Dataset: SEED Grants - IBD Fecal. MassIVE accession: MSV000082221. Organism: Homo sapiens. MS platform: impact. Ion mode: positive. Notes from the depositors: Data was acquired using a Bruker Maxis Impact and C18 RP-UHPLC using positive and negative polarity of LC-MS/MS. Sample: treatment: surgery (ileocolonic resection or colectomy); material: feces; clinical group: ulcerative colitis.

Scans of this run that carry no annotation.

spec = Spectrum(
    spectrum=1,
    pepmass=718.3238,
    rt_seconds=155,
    ms2=[(171.076, 5), (185.091, 5), (201.123, 21), (213.087, 17), (229.117, 14), (298.139, 27), (302.134, 100), (303.135, 19), (316.145, 6), (381.178, 5), (399.186, 11), (403.182, 9), (454.189, 6), (682.321, 4), (718.322, 5)]
)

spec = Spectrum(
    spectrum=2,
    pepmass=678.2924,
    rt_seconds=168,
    ms2=[(127.040, 6), (147.092, 100), (148.094, 8), (359.100, 26), (360.099, 7), (456.721, 10), (457.225, 16), (622.036, 7), (678.292, 5)]
)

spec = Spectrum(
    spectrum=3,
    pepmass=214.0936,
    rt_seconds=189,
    ms2=[(138.032, 39), (138.538, 75), (146.051, 100), (146.551, 27)]
)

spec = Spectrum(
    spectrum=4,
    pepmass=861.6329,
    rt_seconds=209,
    ms2=[(120.080, 10), (130.063, 10), (132.081, 6), (136.074, 19), (159.091, 21), (191.119, 6), (828.613, 7), (853.895, 8), (854.631, 8), (857.127, 5), (861.636, 100)]
)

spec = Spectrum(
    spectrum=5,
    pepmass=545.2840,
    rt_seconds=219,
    ms2=[(520.771, 4), (542.276, 39), (542.779, 28), (543.272, 8), (543.781, 9), (545.286, 100)]
)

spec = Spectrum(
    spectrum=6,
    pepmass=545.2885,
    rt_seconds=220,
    ms2=[(520.260, 6), (542.278, 33), (542.781, 16), (543.278, 10), (545.284, 100)]
)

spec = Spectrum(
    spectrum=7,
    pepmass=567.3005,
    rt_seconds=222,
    ms2=[(147.043, 4), (155.069, 3), (261.130, 4), (349.181, 3), (393.137, 2), (393.210, 3), (437.235, 3), (542.265, 3), (542.773, 3), (564.290, 41), (564.797, 19), (565.293, 8), (567.298, 100)]
)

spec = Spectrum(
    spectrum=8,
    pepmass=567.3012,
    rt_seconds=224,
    ms2=[(89.061, 5), (133.087, 5), (147.043, 10), (177.111, 6), (239.023, 4), (305.156, 6), (437.237, 4), (543.277, 4), (564.288, 23), (564.792, 17), (565.292, 7), (567.297, 100)]
)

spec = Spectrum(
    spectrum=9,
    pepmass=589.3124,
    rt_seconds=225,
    ms2=[(133.084, 4), (147.043, 2), (261.128, 2), (349.186, 3), (393.197, 3), (437.235, 3), (558.013, 3), (564.289, 2), (586.305, 25), (586.805, 15), (587.309, 8), (587.806, 3), (589.313, 100)]
)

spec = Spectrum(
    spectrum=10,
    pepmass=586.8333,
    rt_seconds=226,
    ms2=[(89.060, 49), (111.043, 35), (133.086, 100), (155.066, 27), (305.157, 34), (349.184, 27), (393.210, 28), (558.017, 73), (564.298, 30)]
)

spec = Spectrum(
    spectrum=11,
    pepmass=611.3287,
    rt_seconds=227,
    ms2=[(89.060, 5), (133.085, 3), (261.127, 2), (305.154, 2), (331.169, 2), (349.183, 2), (393.209, 3), (437.235, 2), (481.255, 3), (525.289, 1), (586.820, 2), (608.315, 34), (608.818, 25), (609.316, 10), (609.817, 4), (611.327, 100)]
)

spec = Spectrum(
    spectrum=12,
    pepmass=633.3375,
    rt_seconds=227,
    ms2=[(87.044, 5), (133.084, 12), (630.331, 28), (630.827, 24), (631.329, 5), (631.831, 5), (633.337, 100)]
)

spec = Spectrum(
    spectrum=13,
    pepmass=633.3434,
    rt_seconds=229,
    ms2=[(89.059, 3), (133.086, 7), (263.140, 2), (305.161, 2), (393.209, 2), (481.260, 2), (630.329, 29), (630.834, 21), (631.332, 8), (631.839, 4), (633.339, 100)]
)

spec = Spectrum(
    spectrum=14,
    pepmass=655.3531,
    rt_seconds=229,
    ms2=[(133.085, 5), (177.053, 4), (207.065, 4), (305.157, 5), (630.336, 4), (652.345, 31), (652.846, 11), (653.349, 10), (655.352, 100)]
)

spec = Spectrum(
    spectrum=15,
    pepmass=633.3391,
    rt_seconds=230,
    ms2=[(89.060, 5), (133.087, 4), (177.109, 4), (261.131, 3), (333.061, 2), (393.209, 3), (437.236, 3), (525.294, 2), (630.331, 31), (630.832, 16), (631.331, 9), (631.839, 3), (633.339, 100)]
)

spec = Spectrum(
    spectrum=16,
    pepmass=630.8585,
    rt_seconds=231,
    ms2=[(89.060, 70), (133.085, 100), (177.110, 30), (385.056, 25), (393.205, 35), (437.234, 29), (481.264, 40)]
)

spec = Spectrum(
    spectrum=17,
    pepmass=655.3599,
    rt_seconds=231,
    ms2=[(89.061, 2), (133.085, 7), (177.112, 3), (217.101, 2), (305.155, 2), (349.181, 2), (393.213, 2), (437.240, 2), (652.343, 27), (652.846, 14), (653.343, 9), (653.841, 3), (655.351, 100)]
)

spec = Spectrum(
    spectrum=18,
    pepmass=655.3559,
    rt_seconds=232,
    ms2=[(89.062, 2), (217.102, 2), (349.181, 2), (393.209, 3), (437.232, 2), (481.253, 2), (630.340, 2), (631.333, 2), (652.342, 32), (652.845, 21), (653.345, 10), (653.841, 2), (655.352, 100)]
)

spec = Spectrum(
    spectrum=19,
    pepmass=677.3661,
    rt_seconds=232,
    ms2=[(133.087, 7), (229.155, 5), (349.182, 4), (355.166, 4), (437.236, 3), (481.264, 4), (674.359, 23), (674.857, 18), (675.356, 10), (675.855, 4), (677.364, 100)]
)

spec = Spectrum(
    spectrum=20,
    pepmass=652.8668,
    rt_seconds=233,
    ms2=[(89.059, 57), (133.083, 100), (137.058, 34), (177.109, 38), (239.146, 31), (261.132, 43), (305.161, 37), (341.185, 36), (349.181, 37), (437.236, 38), (481.263, 42)]
)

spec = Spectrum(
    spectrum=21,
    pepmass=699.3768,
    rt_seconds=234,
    ms2=[(89.060, 6), (133.088, 6), (327.205, 5), (622.018, 5), (696.365, 14), (696.869, 6), (697.372, 12), (699.377, 100)]
)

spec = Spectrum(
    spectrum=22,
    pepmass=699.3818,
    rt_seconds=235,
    ms2=[(89.061, 4), (133.082, 4), (138.051, 2), (261.129, 2), (305.154, 3), (696.370, 20), (696.874, 16), (697.368, 6), (699.378, 100)]
)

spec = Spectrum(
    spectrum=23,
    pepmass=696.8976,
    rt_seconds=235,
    ms2=[(89.061, 59), (133.086, 100), (177.112, 83), (437.234, 71)]
)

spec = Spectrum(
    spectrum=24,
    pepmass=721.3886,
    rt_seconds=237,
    ms2=[(133.084, 10), (349.182, 3), (481.268, 4), (718.380, 26), (718.887, 17), (719.379, 8), (721.390, 100)]
)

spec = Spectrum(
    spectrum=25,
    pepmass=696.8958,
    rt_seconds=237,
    ms2=[(87.045, 32), (89.061, 37), (133.085, 100), (137.059, 43), (261.128, 31), (305.156, 37), (525.287, 37)]
)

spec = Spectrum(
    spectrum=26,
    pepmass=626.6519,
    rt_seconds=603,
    ms2=[(190.899, 8), (247.932, 6), (393.970, 6), (394.973, 6), (476.997, 6), (478.997, 5), (540.008, 5), (541.010, 16), (542.013, 6), (559.020, 5), (622.028, 5), (623.033, 100), (624.033, 71), (625.033, 8)]
)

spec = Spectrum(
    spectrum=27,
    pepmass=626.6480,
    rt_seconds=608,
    ms2=[(190.901, 8), (477.999, 5), (478.992, 7), (540.006, 4), (541.008, 13), (542.018, 4), (559.016, 7), (623.032, 100), (624.034, 80), (625.032, 10)]
)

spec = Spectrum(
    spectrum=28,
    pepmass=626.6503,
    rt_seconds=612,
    ms2=[(190.901, 6), (394.973, 4), (476.995, 5), (478.994, 7), (541.005, 14), (542.010, 5), (559.025, 7), (622.034, 5), (623.032, 100), (624.033, 70), (625.036, 9)]
)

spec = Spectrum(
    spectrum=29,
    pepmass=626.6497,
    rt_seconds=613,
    ms2=[(190.902, 9), (476.997, 4), (478.995, 6), (540.008, 4), (541.009, 13), (542.009, 5), (559.020, 6), (622.031, 7), (623.032, 100), (624.035, 72), (625.034, 5)]
)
